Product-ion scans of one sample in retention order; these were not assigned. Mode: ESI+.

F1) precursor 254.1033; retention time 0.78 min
strong (>30%): 120.0802 172.0730
medium (5-30%): 146.0946 144.0789 140.0352 103.0523 146.0553 129.0665 130.0713 107.0467 166.0870 167.0843 147.0988 162.0907 173.0838 117.0683 105.0688 121.0837 135.0791 112.9792 169.0249 108.0699

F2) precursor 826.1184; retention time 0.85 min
strong (>30%): 622.0290 188.0706
medium (5-30%): 623.0323 205.0977
weak (<5%): 189.0728 146.0596 540.0085

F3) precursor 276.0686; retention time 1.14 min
strong (>30%): 276.0692
medium (5-30%): 149.0045 258.0595 190.0310 216.0106 259.0616 150.0093 137.0043
weak (<5%): 217.0177 191.0377 204.0121 232.0797 199.0985 198.0834 151.0036 163.0204 260.0633 188.0155 218.0228 172.0169 215.0410 177.0026

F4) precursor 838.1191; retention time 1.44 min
strong (>30%): 622.0289
medium (5-30%): 217.0973 623.0279 144.0790
weak (<5%): 540.0172 610.1082 213.9614 213.0855 782.2773 409.9997 619.1992 666.9104 715.1717 448.8104 302.0493 230.0363 527.2130 621.9613 391.0796 538.1439 615.1089 636.6431

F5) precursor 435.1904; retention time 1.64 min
strong (>30%): 179.0592 293.1266 225.0639 247.1206 161.0478 207.0531
medium (5-30%): 143.0385 229.1110 275.1166 189.0402 171.0290 243.0745 433.1158 339.1372 257.1030 321.1273 235.0505 197.0721 303.1091 253.0562 180.0600 177.0505

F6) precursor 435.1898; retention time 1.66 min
strong (>30%): 293.1274 179.0587 225.0653 207.0545 161.0478 247.1207 143.0360
medium (5-30%): 275.1150 189.0424 229.1119 243.0746 171.0350 321.1249 339.1316 235.0490 257.1039 197.0723 294.1280 180.0632 230.1143 248.1246 217.0374

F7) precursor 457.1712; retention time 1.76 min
strong (>30%): 247.0473 229.0344 211.0236 343.1048
medium (5-30%): 183.0319 361.1164 115.0484 325.0903 165.0188 245.0754 248.0882 190.0788 147.1024 145.0649 134.1126 149.0144 192.0248 194.1202 209.0969 122.0703 229.2661 297.0660

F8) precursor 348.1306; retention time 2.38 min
strong (>30%): 330.1211 348.1289 211.0858 244.1085 132.0435 311.1024 283.1104 193.0756 239.0828
medium (5-30%): 301.1134 329.1128 221.0713 137.0499 223.0865 222.0806 247.0823 331.1247 195.0913 212.0897 313.0927 265.0941 206.0824

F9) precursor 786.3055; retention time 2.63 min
strong (>30%): 343.1492 461.1761 320.1361
medium (5-30%): 146.0795 462.1759 321.1362 781.3098 780.3035 169.0976 128.0692 344.1530 662.2722 663.2693 361.1616 157.0484 463.1861 110.0558 152.0728 299.1173 705.2481 786.2975 238.1090

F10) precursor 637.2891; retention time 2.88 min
strong (>30%): 557.3340 558.3404
medium (5-30%): 129.1377 393.2834 319.1955 223.1150 191.0692 248.1220 487.1687 351.0828 138.0666 160.1585 637.2806 114.1050 432.1339 519.2031 318.1323 498.7080 229.0708 459.1410 155.0830 245.1594

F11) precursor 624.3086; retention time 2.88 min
strong (>30%): 622.0290
medium (5-30%): 540.0060
weak (<5%): 477.9896 558.0168 393.9716 455.9896 475.9929 331.9532 413.9778

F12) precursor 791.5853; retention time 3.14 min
strong (>30%): 245.1282 350.1367 332.1254 273.1255 249.0872 485.2086 683.3162 502.1872 333.1301 700.3417 201.1221 616.3136 191.1180
medium (5-30%): 615.3165 219.1136 322.1289 221.0901 173.1271 247.1070 208.0720 274.1293 315.1072

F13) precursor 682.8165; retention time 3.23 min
strong (>30%): 622.0264 319.1291
medium (5-30%): 623.0341 204.0620 301.1176 345.1470 337.1278 182.0823 313.1196 558.0172 142.0831 143.1141 122.0629 303.1300 240.0974 285.1271 463.1394 321.1300 494.1939 175.0821 259.1064 206.0850

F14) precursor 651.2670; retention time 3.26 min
strong (>30%): 321.1443 303.1336
medium (5-30%): 261.1219 304.1356 322.1441 651.2659 116.0720 114.0604 262.1259 419.1031 323.1485 371.1724 166.0590
weak (<5%): 412.1737 493.1997 317.1839 560.1519 425.1765 524.2352 532.1561 274.1221 492.1659

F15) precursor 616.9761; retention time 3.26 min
strong (>30%): 217.1397 540.0056 475.9970 231.0960 133.0575 558.0184 150.0566 246.1470 564.2410 181.0442 143.0825 282.1201 153.0514 137.0573 110.0703 228.1016 123.0476 129.0606 241.0819 393.9701 199.1791 201.1193

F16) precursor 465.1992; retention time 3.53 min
strong (>30%): 465.2003
medium (5-30%): 165.0934 120.0784 156.0783 110.0704 130.0845 373.0746 148.1145 147.1170 233.0392 307.1831 248.1524 297.1442 180.1057 252.9884 293.0866 279.1340 179.0668 187.1463 463.2170 402.2719 263.1389

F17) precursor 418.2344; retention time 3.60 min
strong (>30%): 294.1579 193.0992 293.1479 249.1597
medium (5-30%): 418.2317 207.1115 162.0905 205.0925 217.0458 273.1550 209.1308 251.0830 129.1036 276.1440 335.1931 242.1172 250.1690 230.1387 296.1611 231.0877 275.1379 179.0948

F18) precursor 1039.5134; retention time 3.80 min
strong (>30%): 374.1669
medium (5-30%): 1039.5126 375.1686 574.2919 461.2007 332.1613 703.3279 185.0919 487.2526 1020.4955 815.3860 356.1558 851.3990 704.3256 120.0796
weak (<5%): 243.1108 949.4703 242.1151 667.3260 755.3901 277.1210 546.2923

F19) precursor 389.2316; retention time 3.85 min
strong (>30%): 313.1076 271.0963
medium (5-30%): 281.0795 355.1152 314.1069 239.0698 296.2118 282.0857 298.0867 253.0841 159.1177 277.1980
weak (<5%): 155.0837 295.2056 285.1158 172.1134 301.1115 270.0864 272.0927 243.1015 325.2181 295.0962

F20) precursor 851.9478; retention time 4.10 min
strong (>30%): 203.1037
medium (5-30%): 70.8786 257.1307 231.0971 360.1964 463.1992 126.0525 397.2802 135.0714 701.3765 480.2482 177.0537 560.3061 195.0748 447.2269 584.6138 391.2768 336.7050 622.0175 696.9914 640.3456 771.2510

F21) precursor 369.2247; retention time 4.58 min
strong (>30%): 369.2247
medium (5-30%): 145.0988 273.0343 353.2440 232.1069 144.0938
weak (<5%): 137.0715 133.0640 187.0922 108.0808 175.1441 163.0320 117.0669 316.0092 285.2569 360.1802 211.1475 132.0099 220.2087 142.0373 185.0095 367.2446

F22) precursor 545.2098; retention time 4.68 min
strong (>30%): 527.2003 411.2208 429.2320 447.2404 545.2087
medium (5-30%): 509.1878 465.2554 528.1986 430.2327 393.2090 491.1789 409.1807 427.1887 394.2191 543.3336 466.2577 529.2078 510.1862 379.2950 543.2975 412.2276 430.2987

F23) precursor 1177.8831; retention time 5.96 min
strong (>30%): 357.2784
medium (5-30%): 358.2816 375.2889 785.5909 786.5947 339.2679
weak (<5%): 376.2919 767.5815 359.2851 393.2993

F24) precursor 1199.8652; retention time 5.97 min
strong (>30%): 415.2813
medium (5-30%): 416.2849 433.2919 807.5726 808.5763 434.2954
weak (<5%): 417.2874 809.5804

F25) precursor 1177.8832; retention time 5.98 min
strong (>30%): 357.2782
medium (5-30%): 358.2820 375.2891 785.5901 339.2680
weak (<5%): 786.5936 376.2923 359.2853 767.5821

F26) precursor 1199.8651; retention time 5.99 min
strong (>30%): 415.2815
medium (5-30%): 433.2924 416.2851 807.5737 808.5779 434.2960
weak (<5%): 417.2886 413.2670

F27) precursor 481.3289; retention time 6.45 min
strong (>30%): 481.3295
medium (5-30%): 333.2488 173.1340 478.3156 269.2147 377.2050 208.9828 151.0781 285.0850 166.9662 243.2080 276.8689 224.9845 174.1001 81.0682 414.8338 103.0471 239.1315 446.1851 185.0093 411.1977 442.2359

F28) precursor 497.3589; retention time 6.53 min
strong (>30%): 184.0730
medium (5-30%): 497.3561 104.1067 125.0002 185.0771
weak (<5%): 478.3258 313.2726 258.1067

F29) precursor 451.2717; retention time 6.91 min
strong (>30%): 451.2742 433.2617 415.2503 397.2431
medium (5-30%): 416.2551 434.2693 435.3028 203.1751 258.2195 187.1487 121.1059 107.0879 280.2973 138.1314 162.0230 243.2165 191.1401
weak (<5%): 413.2112 399.2485 398.2473 189.1348 336.1387

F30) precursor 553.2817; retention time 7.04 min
strong (>30%): 553.2808
medium (5-30%): 551.3527 525.2825
weak (<5%): 509.2553 526.2914 524.2410 453.2642 535.2703 510.2538 481.2649 149.9468 452.2548 410.2343 436.2181 159.1110 536.2689 86.1005 208.1278 551.2704 479.2413 263.1365 365.1509

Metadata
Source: Mus musculus
Acquired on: impact
Health: healthy
Material: caecum tissue
Extract: methanol-water (1:1)
Method: C18 RP-UHPLC, Bruker Maxis Impact, positive ESI
Title: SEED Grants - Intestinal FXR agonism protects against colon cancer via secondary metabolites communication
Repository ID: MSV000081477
